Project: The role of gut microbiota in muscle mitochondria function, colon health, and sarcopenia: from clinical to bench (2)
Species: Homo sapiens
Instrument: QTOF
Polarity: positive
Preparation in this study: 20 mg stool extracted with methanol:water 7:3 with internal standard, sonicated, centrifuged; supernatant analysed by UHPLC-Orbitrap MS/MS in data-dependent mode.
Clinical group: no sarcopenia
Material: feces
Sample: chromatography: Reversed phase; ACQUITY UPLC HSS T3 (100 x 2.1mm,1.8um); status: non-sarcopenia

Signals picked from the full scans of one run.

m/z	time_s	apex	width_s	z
249.064	78	1.0e4	3	1
75.044	78	4.8e3	4	-
57.034	78	3.1e3	4	-
133.086	78	2.9e3	4	-
151.096	78	2.4e3	5	-
138.092	78	1.4e3	6	-
264.029	78	1.4e3	4	-
252.039	78	1.2e3	4	-
244.202	80	4.1e3	5	1
124.024	81	2.9e3	113	-
159.149	82	7.4e3	5	1
142.123	82	1.7e3	5	-
151.061	84	4.9e3	4	1
123.055	84	1.9e3	4	-
153.066	85	4.0e3	4	-
137.046	86	2.5e3	5	-
170.075	86	2.1e3	6	-
434.189	89	1.5e4	5	1
188.107	89	2.1e3	8	-
182.129	89	1.5e3	6	-
82.998	89	1.2e3	104	-
228.160	90	2.3e3	5	-
286.140	91	1.8e3	8	-
659.213	92	1.2e3	5	1
643.241	93	2.7e4	5	1
204.102	93	4.6e3	6	1
190.945	93	2.3e3	4	-
245.161	94	2.1e3	5	1
166.050	94	1.2e3	8	-
184.060	95	2.8e3	8	1
264.090	96	1.5e3	4	-
481.189	99	2.1e4	5	1
103.058	99	3.4e3	5	-
131.950	99	1.6e3	34	-
97.028	99	1.3e3	6	-
85.029	99	1.2e3	12	-
203.091	99	1.3e3	11	-
330.107	100	3.4e3	12	-
140.002	102	6.3e3	40	1
98.976	102	5.5e4	106	1
268.104	102	2.9e4	3	1
173.961	102	1.2e4	30	1
114.948	102	8.7e3	74	-
214.987	102	3.1e3	30	1
160.076	103	3.6e4	5	1
136.062	103	5.5e3	3	-
172.977	103	1.8e3	40	-
176.070	103	1.4e3	6	-
235.107	103	1.3e3	7	-
177.103	103	3.6e3	5	1
155.975	104	5.6e3	95	-
72.938	104	3.9e3	79	-
232.003	104	2.7e3	6	-
174.055	104	1.5e3	6	-
191.082	105	1.6e4	5	1
162.055	105	6.7e3	6	1
157.018	105	4.5e3	37	-
158.997	105	3.6e3	95	-
295.165	105	2.5e3	5	1
203.059	105	2.1e3	3	-
173.072	105	1.2e3	5	-
173.129	107	6.5e3	3	1
195.111	107	2.3e3	4	-
131.118	107	2.1e3	4	-
173.165	107	1.2e3	4	-
114.091	107	1.6e3	4	-
252.109	107	1.5e3	3	-
323.134	107	1.5e3	4	-
481.189	108	2.2e4	5	-
251.139	108	1.5e3	9	-
77.039	108	4.1e3	4	1
264.054	108	3.0e3	4	1
204.033	108	1.2e3	4	-
120.081	109	2.1e5	3	1
166.087	109	1.7e5	3	1
253.155	109	2.4e4	3	1
103.055	109	1.7e4	4	1
131.049	109	5.9e3	4	1
107.049	109	3.6e3	4	1
149.060	109	2.2e3	4	-
178.123	109	2.1e3	9	-
299.045	109	2.1e3	5	-
79.055	109	1.9e3	4	-
91.055	109	1.7e3	4	-
93.070	109	1.4e3	4	-
146.063	110	1.6e3	4	-
272.186	111	3.8e3	5	1
167.056	112	4.1e3	4	1
269.113	112	2.6e3	8	1
291.095	112	1.2e3	9	-
127.050	112	1.2e3	3	-
643.241	113	9.2e3	8	1
203.139	113	1.4e3	4	-
158.118	114	1.6e3	3	-
288.123	114	1.5e3	5	1
231.084	114	1.3e3	4	-
100.077	117	8.1e5	4	1
122.058	117	3.1e4	4	1
273.029	117	5.9e3	4	1
281.135	117	4.7e3	4	1
